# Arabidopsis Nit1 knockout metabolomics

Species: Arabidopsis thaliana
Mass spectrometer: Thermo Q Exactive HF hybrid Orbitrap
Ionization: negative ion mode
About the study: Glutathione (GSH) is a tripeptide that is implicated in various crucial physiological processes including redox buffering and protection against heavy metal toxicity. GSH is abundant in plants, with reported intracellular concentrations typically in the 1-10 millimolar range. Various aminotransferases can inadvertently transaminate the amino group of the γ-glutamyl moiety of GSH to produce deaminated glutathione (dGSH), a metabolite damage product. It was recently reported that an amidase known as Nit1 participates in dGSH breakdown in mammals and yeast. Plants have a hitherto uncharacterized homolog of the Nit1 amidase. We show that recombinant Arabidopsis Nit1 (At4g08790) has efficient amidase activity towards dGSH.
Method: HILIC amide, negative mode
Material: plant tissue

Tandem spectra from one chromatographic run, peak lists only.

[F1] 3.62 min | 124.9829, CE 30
50.403:4 61.987:100 88.835:4 89.447:5

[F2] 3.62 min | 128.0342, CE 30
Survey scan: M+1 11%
82.029:2 82.528:1 93.053:1 128.034:100

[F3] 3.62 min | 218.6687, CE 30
59.941:24 95.936:29 112.987:100 173.001:24

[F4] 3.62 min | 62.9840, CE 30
62.984:100 62.991:32

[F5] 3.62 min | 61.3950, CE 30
61.393:37 61.397:31 61.853:100

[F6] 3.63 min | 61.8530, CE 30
61.987:100

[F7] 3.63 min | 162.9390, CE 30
61.987:100 116.920:8

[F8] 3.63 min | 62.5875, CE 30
61.987:100 62.984:3 62.991:1

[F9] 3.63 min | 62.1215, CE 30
61.987:100

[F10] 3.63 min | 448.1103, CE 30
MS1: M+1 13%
61.987:100

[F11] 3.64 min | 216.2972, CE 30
69.677:60 84.536:51 124.890:64 188.893:100

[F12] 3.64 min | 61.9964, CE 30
61.987:100

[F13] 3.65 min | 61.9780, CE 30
61.987:100

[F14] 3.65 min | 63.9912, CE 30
63.991:100

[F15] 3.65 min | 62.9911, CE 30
62.984:100 62.991:30

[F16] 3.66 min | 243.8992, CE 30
61.987:100 151.913:2 197.906:42 243.899:34

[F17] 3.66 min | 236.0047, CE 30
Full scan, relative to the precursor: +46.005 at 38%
61.987:100 142.998:4 173.008:5

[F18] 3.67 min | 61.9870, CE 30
61.987:100

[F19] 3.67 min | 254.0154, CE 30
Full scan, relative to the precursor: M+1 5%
61.987:100

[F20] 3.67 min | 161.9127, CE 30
61.987:3 115.920:100 161.913:27

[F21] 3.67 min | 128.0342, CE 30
80.965:1 82.029:4 128.034:100

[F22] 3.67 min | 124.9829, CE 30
50.657:4 56.710:4 59.363:4 61.987:100 68.968:4 102.997:4

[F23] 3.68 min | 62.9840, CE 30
62.984:100 62.991:31

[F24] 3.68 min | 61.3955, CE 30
61.394:100 61.398:25 61.580:27

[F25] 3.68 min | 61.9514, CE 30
61.987:100

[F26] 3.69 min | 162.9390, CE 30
61.987:100 116.920:8

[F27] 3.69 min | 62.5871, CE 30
61.987:100 62.984:3 62.991:1

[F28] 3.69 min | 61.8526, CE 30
61.987:100

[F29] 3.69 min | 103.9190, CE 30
103.919:100 103.940:1

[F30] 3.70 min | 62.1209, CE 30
61.987:100
